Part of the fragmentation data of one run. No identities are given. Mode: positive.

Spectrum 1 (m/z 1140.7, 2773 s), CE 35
m/z: 1010.7 Int.: 0.04
m/z: 1053.7 Int.: 0.04
m/z: 1081.7 Int.: 1.00
m/z: 1082.7 Int.: 0.64
m/z: 1083.7 Int.: 0.28
m/z: 1084.7 Int.: 0.06
m/z: 1111.7 Int.: 0.04
m/z: 1121.7 Int.: 0.46
m/z: 1122.7 Int.: 0.31
m/z: 1123.7 Int.: 0.08

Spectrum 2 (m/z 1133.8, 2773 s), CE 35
m/z: 1043.5 Int.: 0.04
m/z: 1101.5 Int.: 1.00
m/z: 1102.6 Int.: 0.47

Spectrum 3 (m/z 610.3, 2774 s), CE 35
m/z: 195.1 Int.: 0.16
m/z: 365.2 Int.: 0.14
m/z: 368.2 Int.: 0.11
m/z: 396.4 Int.: 0.11
m/z: 397.3 Int.: 0.94
m/z: 398.3 Int.: 0.28
m/z: 436.2 Int.: 0.14
m/z: 448.2 Int.: 1.00
m/z: 449.2 Int.: 0.24
m/z: 577.4 Int.: 0.23

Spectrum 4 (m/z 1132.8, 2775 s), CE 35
m/z: 1043.5 Int.: 0.05
m/z: 1101.4 Int.: 1.00

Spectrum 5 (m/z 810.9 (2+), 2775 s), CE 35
m/z: 666.1 Int.: 0.21
m/z: 680.0 Int.: 0.43
m/z: 680.6 Int.: 0.27
m/z: 722.6 Int.: 0.22
m/z: 736.7 Int.: 1.00
m/z: 737.6 Int.: 0.22
m/z: 788.1 Int.: 0.13
m/z: 793.2 Int.: 0.13
m/z: 1065.5 Int.: 0.11
m/z: 1164.6 Int.: 0.18

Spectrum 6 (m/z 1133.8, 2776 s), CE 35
m/z: 1043.5 Int.: 0.03
m/z: 1101.5 Int.: 1.00
m/z: 1102.5 Int.: 0.59

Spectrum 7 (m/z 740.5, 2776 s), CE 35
m/z: 597.6 Int.: 0.07
m/z: 599.5 Int.: 1.00
m/z: 600.6 Int.: 0.39

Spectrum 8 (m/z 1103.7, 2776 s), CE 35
m/z: 486.4 Int.: 0.12
m/z: 647.3 Int.: 0.24
m/z: 648.3 Int.: 0.12
m/z: 665.3 Int.: 1.00
m/z: 666.3 Int.: 0.35
m/z: 892.5 Int.: 0.13
m/z: 1043.4 Int.: 0.32
m/z: 1044.5 Int.: 0.21
m/z: 1083.6 Int.: 0.19
m/z: 1084.7 Int.: 0.19

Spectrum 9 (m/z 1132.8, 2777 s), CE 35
m/z: 1043.5 Int.: 0.05
m/z: 1101.4 Int.: 1.00
m/z: 1102.6 Int.: 0.04

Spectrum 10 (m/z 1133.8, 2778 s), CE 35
m/z: 1043.5 Int.: 0.04
m/z: 1101.4 Int.: 1.00
m/z: 1102.5 Int.: 0.47

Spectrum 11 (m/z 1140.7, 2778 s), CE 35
m/z: 1010.6 Int.: 0.05
m/z: 1053.7 Int.: 0.04
m/z: 1081.6 Int.: 1.00
m/z: 1082.7 Int.: 0.57
m/z: 1083.7 Int.: 0.17
m/z: 1084.7 Int.: 0.07
m/z: 1111.8 Int.: 0.05
m/z: 1121.7 Int.: 0.35
m/z: 1122.7 Int.: 0.20
m/z: 1123.6 Int.: 0.09

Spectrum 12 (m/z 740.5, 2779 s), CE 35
m/z: 597.5 Int.: 0.11
m/z: 599.5 Int.: 1.00
m/z: 600.6 Int.: 0.38

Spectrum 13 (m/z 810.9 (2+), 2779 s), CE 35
m/z: 666.1 Int.: 0.23
m/z: 680.1 Int.: 0.53
m/z: 681.1 Int.: 0.13
m/z: 722.7 Int.: 0.19
m/z: 736.7 Int.: 1.00
m/z: 737.6 Int.: 0.19
m/z: 788.1 Int.: 0.16
m/z: 1164.6 Int.: 0.16
m/z: 1165.6 Int.: 0.12
m/z: 1221.5 Int.: 0.12

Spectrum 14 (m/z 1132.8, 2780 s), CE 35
m/z: 892.4 Int.: 0.03
m/z: 1043.3 Int.: 0.06
m/z: 1101.4 Int.: 1.00
m/z: 1102.6 Int.: 0.05

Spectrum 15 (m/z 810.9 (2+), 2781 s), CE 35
m/z: 665.9 Int.: 0.21
m/z: 680.1 Int.: 1.00
m/z: 680.9 Int.: 0.19
m/z: 722.4 Int.: 0.19
m/z: 736.4 Int.: 0.97
m/z: 737.1 Int.: 0.95
m/z: 788.2 Int.: 0.22
m/z: 1065.6 Int.: 0.18
m/z: 1164.7 Int.: 0.38
m/z: 1165.5 Int.: 0.19

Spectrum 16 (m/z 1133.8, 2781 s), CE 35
m/z: 1043.5 Int.: 0.04
m/z: 1101.5 Int.: 1.00
m/z: 1102.5 Int.: 0.52

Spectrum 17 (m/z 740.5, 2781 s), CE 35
m/z: 597.5 Int.: 0.07
m/z: 599.5 Int.: 1.00
m/z: 600.6 Int.: 0.33
m/z: 627.4 Int.: 0.04

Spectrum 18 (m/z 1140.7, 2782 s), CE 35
m/z: 1010.6 Int.: 0.05
m/z: 1053.7 Int.: 0.05
m/z: 1081.6 Int.: 1.00
m/z: 1082.7 Int.: 0.56
m/z: 1083.7 Int.: 0.23
m/z: 1084.7 Int.: 0.05
m/z: 1121.1 Int.: 0.04
m/z: 1121.7 Int.: 0.44
m/z: 1122.7 Int.: 0.22
m/z: 1123.8 Int.: 0.09

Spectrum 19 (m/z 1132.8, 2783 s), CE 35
m/z: 1043.5 Int.: 0.04
m/z: 1101.5 Int.: 1.00
m/z: 1102.5 Int.: 0.05

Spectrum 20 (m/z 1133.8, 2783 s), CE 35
m/z: 1043.4 Int.: 0.03
m/z: 1101.5 Int.: 1.00
m/z: 1102.5 Int.: 0.56

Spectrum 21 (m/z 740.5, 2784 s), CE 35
m/z: 597.4 Int.: 0.06
m/z: 599.4 Int.: 1.00
m/z: 600.5 Int.: 0.34
m/z: 627.4 Int.: 0.05

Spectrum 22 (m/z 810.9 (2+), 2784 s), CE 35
m/z: 666.2 Int.: 0.16
m/z: 680.0 Int.: 0.58
m/z: 681.0 Int.: 0.13
m/z: 722.7 Int.: 0.15
m/z: 736.7 Int.: 1.00
m/z: 737.6 Int.: 0.19
m/z: 788.2 Int.: 0.18
m/z: 1065.6 Int.: 0.09
m/z: 1164.6 Int.: 0.19
m/z: 1165.5 Int.: 0.11

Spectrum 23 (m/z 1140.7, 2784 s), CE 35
m/z: 1010.6 Int.: 0.04
m/z: 1053.7 Int.: 0.03
m/z: 1081.6 Int.: 1.00
m/z: 1082.7 Int.: 0.61
m/z: 1083.7 Int.: 0.25
m/z: 1084.8 Int.: 0.06
m/z: 1121.6 Int.: 0.40
m/z: 1122.7 Int.: 0.22
m/z: 1123.7 Int.: 0.06
m/z: 1124.8 Int.: 0.04

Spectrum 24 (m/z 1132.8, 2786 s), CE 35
m/z: 1043.5 Int.: 0.08
m/z: 1101.4 Int.: 1.00
m/z: 1102.4 Int.: 0.05

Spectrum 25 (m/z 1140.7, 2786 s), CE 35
m/z: 1010.6 Int.: 0.04
m/z: 1053.7 Int.: 0.04
m/z: 1081.7 Int.: 1.00
m/z: 1082.7 Int.: 0.59
m/z: 1083.7 Int.: 0.22
m/z: 1084.6 Int.: 0.08
m/z: 1111.7 Int.: 0.03
m/z: 1121.7 Int.: 0.43
m/z: 1122.7 Int.: 0.28
m/z: 1123.7 Int.: 0.10

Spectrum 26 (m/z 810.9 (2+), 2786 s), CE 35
m/z: 666.1 Int.: 0.21
m/z: 680.1 Int.: 1.00
m/z: 681.1 Int.: 0.22
m/z: 723.1 Int.: 0.20
m/z: 736.3 Int.: 0.84
m/z: 737.1 Int.: 1.00
m/z: 788.2 Int.: 0.31
m/z: 1065.6 Int.: 0.18
m/z: 1164.6 Int.: 0.26
m/z: 1165.7 Int.: 0.22

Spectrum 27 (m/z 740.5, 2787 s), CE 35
m/z: 597.5 Int.: 0.08
m/z: 598.8 Int.: 0.07
m/z: 599.5 Int.: 1.00
m/z: 600.6 Int.: 0.40

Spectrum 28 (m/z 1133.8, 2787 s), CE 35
m/z: 1101.5 Int.: 1.00
m/z: 1102.5 Int.: 0.48

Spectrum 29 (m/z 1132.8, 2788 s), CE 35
m/z: 1043.5 Int.: 0.05
m/z: 1101.5 Int.: 1.00
m/z: 1102.5 Int.: 0.03

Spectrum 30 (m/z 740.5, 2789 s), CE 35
m/z: 597.6 Int.: 0.07
m/z: 599.5 Int.: 1.00
m/z: 600.6 Int.: 0.33

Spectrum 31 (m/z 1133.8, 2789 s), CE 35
m/z: 1101.5 Int.: 1.00
m/z: 1102.5 Int.: 0.45

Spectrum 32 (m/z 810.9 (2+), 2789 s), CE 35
m/z: 666.6 Int.: 0.10
m/z: 680.1 Int.: 0.57
m/z: 681.0 Int.: 0.13
m/z: 722.6 Int.: 0.14
m/z: 736.7 Int.: 1.00
m/z: 737.6 Int.: 0.16
m/z: 788.6 Int.: 0.08
m/z: 1065.6 Int.: 0.08
m/z: 1164.6 Int.: 0.18
m/z: 1165.6 Int.: 0.13

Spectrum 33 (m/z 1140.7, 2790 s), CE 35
m/z: 1010.6 Int.: 0.04
m/z: 1053.7 Int.: 0.04
m/z: 1081.7 Int.: 1.00
m/z: 1082.7 Int.: 0.58
m/z: 1083.7 Int.: 0.21
m/z: 1084.7 Int.: 0.06
m/z: 1121.7 Int.: 0.36
m/z: 1122.6 Int.: 0.22
m/z: 1123.7 Int.: 0.10

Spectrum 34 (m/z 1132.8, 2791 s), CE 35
m/z: 665.5 Int.: 0.03
m/z: 1043.4 Int.: 0.05
m/z: 1101.4 Int.: 1.00

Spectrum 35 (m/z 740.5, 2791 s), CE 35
m/z: 597.5 Int.: 0.05
m/z: 599.4 Int.: 1.00
m/z: 600.5 Int.: 0.34

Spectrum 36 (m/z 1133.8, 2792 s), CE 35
m/z: 1101.5 Int.: 1.00
m/z: 1102.5 Int.: 0.43

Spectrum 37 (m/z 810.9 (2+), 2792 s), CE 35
m/z: 666.0 Int.: 0.17
m/z: 680.1 Int.: 0.73
m/z: 681.0 Int.: 0.14
m/z: 722.7 Int.: 0.19
m/z: 736.6 Int.: 1.00
m/z: 737.5 Int.: 0.27
m/z: 788.7 Int.: 0.12
m/z: 1065.6 Int.: 0.11
m/z: 1164.6 Int.: 0.19
m/z: 1165.6 Int.: 0.13

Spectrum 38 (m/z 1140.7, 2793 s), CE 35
m/z: 1010.6 Int.: 0.06
m/z: 1011.6 Int.: 0.04
m/z: 1054.8 Int.: 0.05
m/z: 1081.7 Int.: 1.00
m/z: 1082.7 Int.: 0.53
m/z: 1083.6 Int.: 0.19
m/z: 1084.6 Int.: 0.06
m/z: 1121.7 Int.: 0.40
m/z: 1122.6 Int.: 0.18
m/z: 1123.7 Int.: 0.09

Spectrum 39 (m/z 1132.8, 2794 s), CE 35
m/z: 665.4 Int.: 0.04
m/z: 1043.6 Int.: 0.06
m/z: 1101.4 Int.: 1.00
m/z: 1102.5 Int.: 0.04

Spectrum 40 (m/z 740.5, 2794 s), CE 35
m/z: 597.6 Int.: 0.05
m/z: 599.5 Int.: 1.00
m/z: 600.5 Int.: 0.37

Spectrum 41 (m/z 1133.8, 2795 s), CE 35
m/z: 1043.5 Int.: 0.04
m/z: 1101.5 Int.: 1.00
m/z: 1102.5 Int.: 0.51

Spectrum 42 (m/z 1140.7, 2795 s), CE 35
m/z: 914.7 Int.: 0.04
m/z: 1010.6 Int.: 0.04
m/z: 1053.7 Int.: 0.04
m/z: 1081.6 Int.: 1.00
m/z: 1082.6 Int.: 0.62
m/z: 1083.7 Int.: 0.20
m/z: 1084.7 Int.: 0.06
m/z: 1121.7 Int.: 0.43
m/z: 1122.7 Int.: 0.28
m/z: 1123.7 Int.: 0.08

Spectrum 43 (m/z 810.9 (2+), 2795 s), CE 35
m/z: 666.1 Int.: 0.31
m/z: 680.1 Int.: 0.97
m/z: 681.0 Int.: 0.17
m/z: 722.7 Int.: 0.29
m/z: 736.4 Int.: 0.92
m/z: 737.1 Int.: 1.00
m/z: 788.2 Int.: 0.39
m/z: 1065.6 Int.: 0.15
m/z: 1164.6 Int.: 0.34
m/z: 1165.6 Int.: 0.22

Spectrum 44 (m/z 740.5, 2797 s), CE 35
m/z: 597.6 Int.: 0.07
m/z: 599.5 Int.: 1.00
m/z: 600.6 Int.: 0.35

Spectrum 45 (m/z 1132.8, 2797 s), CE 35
m/z: 665.4 Int.: 0.03
m/z: 1101.5 Int.: 1.00
m/z: 1102.6 Int.: 0.03

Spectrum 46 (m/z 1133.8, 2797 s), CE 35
m/z: 1043.5 Int.: 0.04
m/z: 1100.9 Int.: 0.06
m/z: 1101.5 Int.: 1.00
m/z: 1102.5 Int.: 0.49

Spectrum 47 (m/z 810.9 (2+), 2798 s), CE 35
m/z: 665.8 Int.: 0.17
m/z: 679.8 Int.: 0.37
m/z: 680.6 Int.: 0.33
m/z: 722.7 Int.: 0.15
m/z: 736.6 Int.: 1.00
m/z: 737.5 Int.: 0.17
m/z: 788.2 Int.: 0.16
m/z: 793.3 Int.: 0.08
m/z: 1164.6 Int.: 0.21
m/z: 1165.5 Int.: 0.10

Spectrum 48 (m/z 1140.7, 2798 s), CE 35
m/z: 1010.6 Int.: 0.05
m/z: 1081.7 Int.: 1.00
m/z: 1082.6 Int.: 0.59
m/z: 1083.6 Int.: 0.23
m/z: 1084.8 Int.: 0.07
m/z: 1121.6 Int.: 0.42
m/z: 1122.7 Int.: 0.23
m/z: 1123.7 Int.: 0.08

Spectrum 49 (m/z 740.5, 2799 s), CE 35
m/z: 597.4 Int.: 0.06
m/z: 599.5 Int.: 1.00
m/z: 600.6 Int.: 0.28

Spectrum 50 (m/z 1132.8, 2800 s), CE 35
m/z: 1101.5 Int.: 1.00
m/z: 1102.6 Int.: 0.04

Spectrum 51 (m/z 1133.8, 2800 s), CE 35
m/z: 1043.5 Int.: 0.03
m/z: 1101.5 Int.: 1.00
m/z: 1102.5 Int.: 0.52

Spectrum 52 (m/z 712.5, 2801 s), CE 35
m/z: 532.4 Int.: 0.29
m/z: 550.2 Int.: 0.12
m/z: 598.6 Int.: 0.09
m/z: 599.5 Int.: 0.14
m/z: 600.6 Int.: 0.06
m/z: 694.4 Int.: 1.00
m/z: 695.4 Int.: 0.08

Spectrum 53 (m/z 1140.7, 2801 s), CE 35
m/z: 1010.6 Int.: 0.04
m/z: 1011.8 Int.: 0.03
m/z: 1081.6 Int.: 1.00
m/z: 1082.7 Int.: 0.57
m/z: 1083.7 Int.: 0.21
m/z: 1084.6 Int.: 0.08
m/z: 1111.7 Int.: 0.04
m/z: 1121.7 Int.: 0.40
m/z: 1122.7 Int.: 0.27
m/z: 1123.8 Int.: 0.09

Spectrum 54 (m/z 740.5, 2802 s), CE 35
m/z: 597.5 Int.: 0.05
m/z: 599.5 Int.: 1.00
m/z: 600.6 Int.: 0.34

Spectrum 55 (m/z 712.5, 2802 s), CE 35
m/z: 532.4 Int.: 0.32
m/z: 550.2 Int.: 0.09
m/z: 598.5 Int.: 0.08
m/z: 599.6 Int.: 0.12
m/z: 600.5 Int.: 0.06
m/z: 694.4 Int.: 1.00
m/z: 695.5 Int.: 0.06

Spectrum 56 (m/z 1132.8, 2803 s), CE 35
m/z: 1043.5 Int.: 0.04
m/z: 1101.5 Int.: 1.00
m/z: 1102.5 Int.: 0.03

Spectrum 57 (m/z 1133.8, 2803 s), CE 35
m/z: 1101.4 Int.: 1.00
m/z: 1102.5 Int.: 0.51

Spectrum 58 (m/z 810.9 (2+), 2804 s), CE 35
m/z: 666.1 Int.: 0.16
m/z: 680.1 Int.: 0.50
m/z: 681.1 Int.: 0.15
m/z: 722.4 Int.: 0.09
m/z: 723.1 Int.: 0.09
m/z: 736.6 Int.: 1.00
m/z: 737.6 Int.: 0.19
m/z: 788.1 Int.: 0.10
m/z: 1065.6 Int.: 0.08
m/z: 1164.7 Int.: 0.18

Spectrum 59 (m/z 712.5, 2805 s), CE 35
m/z: 532.3 Int.: 0.28
m/z: 550.1 Int.: 0.09
m/z: 598.5 Int.: 0.05
m/z: 599.5 Int.: 0.09
m/z: 600.5 Int.: 0.03
m/z: 694.4 Int.: 1.00
m/z: 695.5 Int.: 0.06

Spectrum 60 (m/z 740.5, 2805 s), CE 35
m/z: 597.6 Int.: 0.05
m/z: 599.5 Int.: 1.00
m/z: 600.5 Int.: 0.38

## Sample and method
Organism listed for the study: Glycine max
Instrument: LTQ-FT (Thermo Fisher Scientific)
Run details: organism: Glycine max; tissue: green seed; cultivar: Koitozairai
Title: Comparison of seed metabolites among soybean varieties
Accession: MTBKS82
